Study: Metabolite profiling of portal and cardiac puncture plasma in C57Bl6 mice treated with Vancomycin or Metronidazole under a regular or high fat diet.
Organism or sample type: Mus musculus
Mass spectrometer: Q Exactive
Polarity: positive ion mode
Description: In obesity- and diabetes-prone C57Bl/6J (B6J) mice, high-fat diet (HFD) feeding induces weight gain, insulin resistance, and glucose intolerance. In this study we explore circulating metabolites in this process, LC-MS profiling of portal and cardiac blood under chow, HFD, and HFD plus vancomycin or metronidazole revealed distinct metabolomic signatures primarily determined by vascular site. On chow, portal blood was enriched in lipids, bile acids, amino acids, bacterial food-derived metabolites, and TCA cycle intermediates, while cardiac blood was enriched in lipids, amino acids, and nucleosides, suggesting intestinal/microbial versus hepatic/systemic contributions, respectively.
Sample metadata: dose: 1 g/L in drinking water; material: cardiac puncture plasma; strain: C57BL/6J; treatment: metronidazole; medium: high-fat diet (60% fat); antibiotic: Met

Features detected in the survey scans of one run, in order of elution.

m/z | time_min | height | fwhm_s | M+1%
118.064 | 8.21 | 2.4e5 | 23 | -
536.332 | 8.22 | 3.8e5 | 3 | 44
124.086 | 8.22 | 2.0e5 | 2 | -
203.138 | 8.22 | 9.0e5 | 3 | -
359.088 | 8.22 | 6.2e5 | 7 | -
132.101 | 8.23 | 9.9e5 | 5 | -
169.065 | 8.23 | 4.4e5 | 2 | -
291.161 | 8.23 | 3.0e5 | 3 | -
231.132 | 8.24 | 3.5e5 | 3 | -
157.096 | 8.24 | 1.9e5 | 4 | -
117.067 | 8.24 | 7.6e5 | 4 | -
333.120 | 8.24 | 5.0e5 | 4 | 12
550.287 | 8.25 | 6.0e5 | 4 | -
138.052 | 8.25 | 1.3e6 | 3 | 4
176.007 | 8.25 | 1.8e5 | 2 | -
114.066 | 8.25 | 1.8e5 | 5 | -
160.034 | 8.26 | 1.2e6 | 3 | -
240.100 | 8.26 | 5.9e5 | 4 | 24
222.015 | 8.26 | 2.6e5 | 6 | -
117.076 | 8.26 | 1.7e5 | 4 | -
512.332 | 8.26 | 1.9e6 | 4 | 27
518.816 | 8.27 | 4.9e5 | 6 | 49
217.128 | 8.27 | 3.4e5 | 3 | 14
534.313 | 8.27 | 1.2e6 | 4 | 29
247.165 | 8.27 | 1.1e6 | 11 | -
172.058 | 8.27 | 8.5e5 | 3 | 20
382.117 | 8.27 | 7.9e5 | 3 | 22
449.128 | 8.27 | 3.8e5 | 2 | 23
276.178 | 8.27 | 2.4e5 | 3 | 12
186.057 | 8.28 | 1.4e6 | 3 | 10
220.018 | 8.28 | 7.9e5 | 6 | 10
180.571 | 8.28 | 2.2e5 | 2 | -
70.065 | 8.28 | 1.0e6 | 1 | -
398.090 | 8.28 | 9.8e5 | 3 | 22
518.315 | 8.29 | 1.0e6 | 9 | -
143.153 | 8.29 | 3.5e5 | 41 | -
413.320 | 8.29 | 1.7e5 | 4 | 16
243.182 | 8.33 | 8.7e5 | 4 | 13
207.205 | 8.33 | 5.5e5 | 2 | 7
199.156 | 8.35 | 3.7e5 | 4 | 38
148.113 | 8.35 | 2.0e5 | 6 | -
144.981 | 8.37 | 6.2e5 | 50 | -
75.099 | 8.38 | 5.4e5 | 11 | -
90.976 | 8.38 | 2.1e5 | 12 | -
136.047 | 8.38 | 2.0e5 | 1 | -
170.032 | 8.39 | 1.2e6 | 1 | -
540.829 | 8.39 | 6.7e5 | 7 | 39
357.294 | 8.39 | 6.6e5 | 3 | 22
116.070 | 8.40 | 1.2e6 | 9 | -
385.289 | 8.40 | 5.5e5 | 5 | -
276.142 | 8.40 | 4.2e5 | 4 | 15
379.173 | 8.41 | 8.4e5 | 3 | 21
100.111 | 8.41 | 1.9e5 | 22 | -
540.327 | 8.41 | 1.3e6 | 6 | -
375.713 | 8.43 | 4.7e5 | 4 | 45
403.140 | 8.43 | 1.7e5 | 3 | -
139.987 | 8.43 | 8.2e5 | 14 | -
496.337 | 8.43 | 2.1e5 | 13 | -
184.071 | 8.43 | 1.9e5 | 4 | -
140.995 | 8.44 | 9.0e5 | 13 | -
202.074 | 8.44 | 4.2e5 | 3 | 16
152.021 | 8.44 | 2.7e5 | 7 | -
307.108 | 8.44 | 2.6e5 | 4 | -
301.100 | 8.44 | 2.1e5 | 4 | -
128.070 | 8.44 | 1.9e5 | 15 | -
133.073 | 8.44 | 2.8e6 | 2 | 6
90.054 | 8.44 | 1.9e6 | 5 | -
234.000 | 8.44 | 3.5e5 | 4 | -
139.122 | 8.44 | 2.9e5 | 60 | -
239.147 | 8.44 | 2.4e5 | 31 | -
432.168 | 8.44 | 2.2e5 | 3 | -
416.194 | 8.45 | 2.7e6 | 4 | 14
678.330 | 8.45 | 5.1e5 | 3 | 31
438.176 | 8.45 | 2.9e5 | 3 | -
163.964 | 8.45 | 2.1e5 | 12 | -
143.958 | 8.45 | 7.7e5 | 12 | -
114.066 | 8.45 | 4.8e5 | 6 | -
145.954 | 8.45 | 4.1e5 | 13 | -
131.533 | 8.45 | 3.6e5 | 9 | -
264.141 | 8.45 | 2.5e5 | 3 | -
235.996 | 8.45 | 2.3e5 | 1 | -
612.796 | 8.45 | 1.8e5 | 2 | -
155.055 | 8.45 | 1.8e5 | 5 | -
547.264 | 8.46 | 8.2e5 | 3 | 19
163.122 | 8.46 | 6.0e5 | 4 | -
176.040 | 8.46 | 4.5e5 | 4 | -
172.058 | 8.46 | 4.4e5 | 4 | -
142.990 | 8.46 | 2.9e5 | 13 | -
126.054 | 8.46 | 2.0e5 | 21 | -
172.030 | 8.46 | 4.1e5 | 7 | -
205.081 | 8.46 | 3.3e5 | 5 | -
171.035 | 8.46 | 2.4e5 | 5 | -
112.017 | 8.46 | 2.1e5 | 4 | -
525.282 | 8.46 | 2.1e5 | 4 | -
347.147 | 8.47 | 1.9e6 | 5 | -
334.183 | 8.47 | 1.8e5 | 3 | -
186.980 | 8.47 | 1.8e6 | 14 | -
180.571 | 8.47 | 6.6e5 | 4 | 27
188.977 | 8.47 | 2.7e5 | 13 | -
196.153 | 8.47 | 1.9e5 | 15 | -
